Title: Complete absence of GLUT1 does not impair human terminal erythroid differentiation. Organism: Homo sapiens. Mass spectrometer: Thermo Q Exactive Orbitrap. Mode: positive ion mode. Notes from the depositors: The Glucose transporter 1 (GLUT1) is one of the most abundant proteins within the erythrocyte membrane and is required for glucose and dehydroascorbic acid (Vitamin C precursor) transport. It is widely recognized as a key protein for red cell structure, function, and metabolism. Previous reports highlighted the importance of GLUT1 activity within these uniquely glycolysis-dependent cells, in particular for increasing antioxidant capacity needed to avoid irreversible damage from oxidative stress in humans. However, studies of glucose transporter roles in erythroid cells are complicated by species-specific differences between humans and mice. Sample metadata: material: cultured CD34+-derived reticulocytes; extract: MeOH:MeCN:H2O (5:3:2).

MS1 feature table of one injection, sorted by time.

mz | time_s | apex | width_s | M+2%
684.2024 | 194 | 6.7e3 | 14 | -
171.0996 | 194 | 5.4e3 | 6 | -
163.0978 | 194 | 4.9e4 | 5 | -
87.0924 | 194 | 3.7e4 | 4 | -
123.0792 | 194 | 3.7e4 | 5 | -
68.0504 | 194 | 2.1e4 | 5 | -
782.6029 | 194 | 7.9e3 | 17 | -
695.6543 | 194 | 6.2e3 | 5 | -
284.2946 | 195 | 5.8e4 | 4 | -
469.3607 | 195 | 5.7e4 | 3 | -
234.0971 | 195 | 3.6e4 | 90 | -
471.8383 | 195 | 2.9e4 | 3 | -
920.6861 | 195 | 1.0e4 | 2 | -
431.3517 | 195 | 7.2e3 | 6 | -
782.0599 | 195 | 6.2e3 | 9 | -
364.3419 | 195 | 5.6e3 | 9 | -
171.1379 | 195 | 5.6e3 | 5 | -
371.1626 | 195 | 6.2e4 | 13 | -
457.3496 | 195 | 1.2e4 | 8 | -
439.1500 | 195 | 1.1e4 | 10 | -
252.8763 | 195 | 1.0e4 | 18 | -
501.3760 | 195 | 8.3e3 | 8 | -
798.6292 | 195 | 7.1e3 | 28 | -
399.3080 | 195 | 6.9e3 | 50 | -
520.3553 | 195 | 6.7e3 | 14 | -
876.6610 | 196 | 1.8e4 | 2 | -
449.8253 | 196 | 1.2e4 | 2 | -
326.8766 | 196 | 1.1e4 | 18 | -
199.0940 | 196 | 1.0e4 | 32 | -
447.3469 | 196 | 6.1e3 | 2 | -
310.3102 | 197 | 9.4e4 | 3 | -
429.1212 | 197 | 1.2e4 | 9 | -
532.4700 | 197 | 7.4e3 | 7 | -
776.2318 | 197 | 6.6e4 | 4 | 57
781.1867 | 197 | 1.1e4 | 3 | 65
804.2631 | 197 | 9.9e3 | 4 | 64
223.1804 | 197 | 5.7e3 | 29 | -
256.2634 | 198 | 1.6e5 | 3 | -
832.6336 | 198 | 1.4e4 | 3 | -
698.2544 | 198 | 5.9e3 | 15 | -
